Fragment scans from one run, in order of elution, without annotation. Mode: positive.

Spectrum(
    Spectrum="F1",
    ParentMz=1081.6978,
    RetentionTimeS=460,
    mzs=[204.086, 536.502, 264.268, 537.501, 518.489, 186.076, 366.141, 519.490, 282.274, 1063.694, 252.271, 265.268, 506.500, 538.514, 138.055, 222.097, 536.401, 860.612],
    intensities=[100, 71, 52, 28, 24, 20, 13, 10, 10, 8, 8, 8, 7, 7, 6, 6, 5, 5]
)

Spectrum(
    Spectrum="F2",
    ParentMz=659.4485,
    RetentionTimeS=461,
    mzs=[301.142, 302.138, 184.073, 381.293, 303.147, 301.050, 184.053, 200.953, 348.988, 135.001, 187.079, 245.068, 555.367, 173.026, 248.172],
    intensities=[100, 17, 13, 8, 6, 6, 4, 4, 4, 4, 3, 3, 3, 3, 3]
)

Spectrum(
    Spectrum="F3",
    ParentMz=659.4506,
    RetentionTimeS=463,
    mzs=[301.137, 302.142, 184.076, 349.033, 236.017, 385.289, 342.172, 319.148, 368.872, 260.902],
    intensities=[100, 40, 29, 8, 6, 6, 6, 6, 6, 5]
)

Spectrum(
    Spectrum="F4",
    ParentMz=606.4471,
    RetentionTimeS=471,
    mzs=[184.074, 200.951, 606.442, 104.109, 226.954, 604.430, 336.845, 200.922, 220.076],
    intensities=[100, 24, 13, 12, 7, 5, 4, 4, 4]
)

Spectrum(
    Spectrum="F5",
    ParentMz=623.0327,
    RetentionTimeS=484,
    mzs=[540.005, 623.032, 558.013, 477.991, 455.987, 393.964, 415.972, 621.099, 475.984, 413.971, 184.072, 541.001, 331.951, 351.957, 620.096, 559.000, 353.952, 291.937],
    intensities=[100, 82, 37, 35, 22, 22, 22, 21, 19, 19, 16, 16, 14, 12, 11, 10, 10, 9]
)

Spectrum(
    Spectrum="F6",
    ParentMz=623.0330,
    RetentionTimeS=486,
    mzs=[623.033, 540.007, 558.011, 477.985, 475.989, 621.088, 393.959, 455.978, 415.975, 331.955, 184.071, 413.982, 541.011, 351.950, 620.097, 287.955, 301.146, 289.941],
    intensities=[100, 82, 36, 30, 27, 21, 19, 17, 15, 15, 13, 13, 12, 12, 11, 10, 10, 9]
)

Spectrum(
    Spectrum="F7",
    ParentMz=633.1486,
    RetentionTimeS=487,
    mzs=[633.149, 226.950, 301.059, 357.067, 158.959, 356.071, 358.073, 299.058, 301.147, 184.070, 225.038, 223.060, 359.023, 425.402, 375.083, 287.006, 373.086, 282.068],
    intensities=[100, 2, 1, 1, 1, 1, 1, 1, 1, 1, 1, 1, 1, 1, 1, 1, 1, 1]
)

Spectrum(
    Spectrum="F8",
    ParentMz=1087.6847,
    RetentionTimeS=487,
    mzs=[1087.693, 204.093, 226.953, 200.954, 723.543, 638.448, 840.615, 331.240, 614.806, 561.267, 664.440, 146.984, 480.906, 310.313, 723.415, 724.540],
    intensities=[100, 11, 11, 11, 7, 7, 6, 6, 6, 6, 6, 5, 5, 5, 5, 5]
)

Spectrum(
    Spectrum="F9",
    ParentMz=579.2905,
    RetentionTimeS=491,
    mzs=[301.141, 302.135, 301.095, 320.856, 184.082, 158.943, 95.091, 200.058, 245.075, 301.061, 359.042, 131.071],
    intensities=[100, 12, 11, 8, 8, 6, 6, 6, 6, 6, 6, 6]
)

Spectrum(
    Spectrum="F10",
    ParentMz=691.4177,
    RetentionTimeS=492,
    mzs=[413.262, 301.141, 184.073, 414.265, 302.143, 413.199, 226.946, 216.920, 200.951, 352.914, 365.141, 415.239, 303.145, 244.979, 189.023, 185.078, 319.159, 414.200],
    intensities=[100, 89, 79, 31, 22, 19, 16, 13, 9, 8, 8, 8, 7, 7, 7, 7, 6, 5]
)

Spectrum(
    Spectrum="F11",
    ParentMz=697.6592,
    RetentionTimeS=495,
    mzs=[360.322, 184.073, 361.326, 695.133, 362.327, 696.121],
    intensities=[100, 32, 29, 3, 3, 2]
)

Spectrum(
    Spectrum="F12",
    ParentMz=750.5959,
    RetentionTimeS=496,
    mzs=[413.264, 414.267, 301.143, 184.071, 302.142, 413.150, 415.275, 360.321, 415.247, 135.006, 185.063, 216.932, 226.955, 171.006, 189.010, 414.152],
    intensities=[100, 32, 12, 11, 4, 4, 4, 4, 3, 3, 2, 2, 2, 2, 2, 2]
)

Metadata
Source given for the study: animalia
Instrument: maXis
Preparation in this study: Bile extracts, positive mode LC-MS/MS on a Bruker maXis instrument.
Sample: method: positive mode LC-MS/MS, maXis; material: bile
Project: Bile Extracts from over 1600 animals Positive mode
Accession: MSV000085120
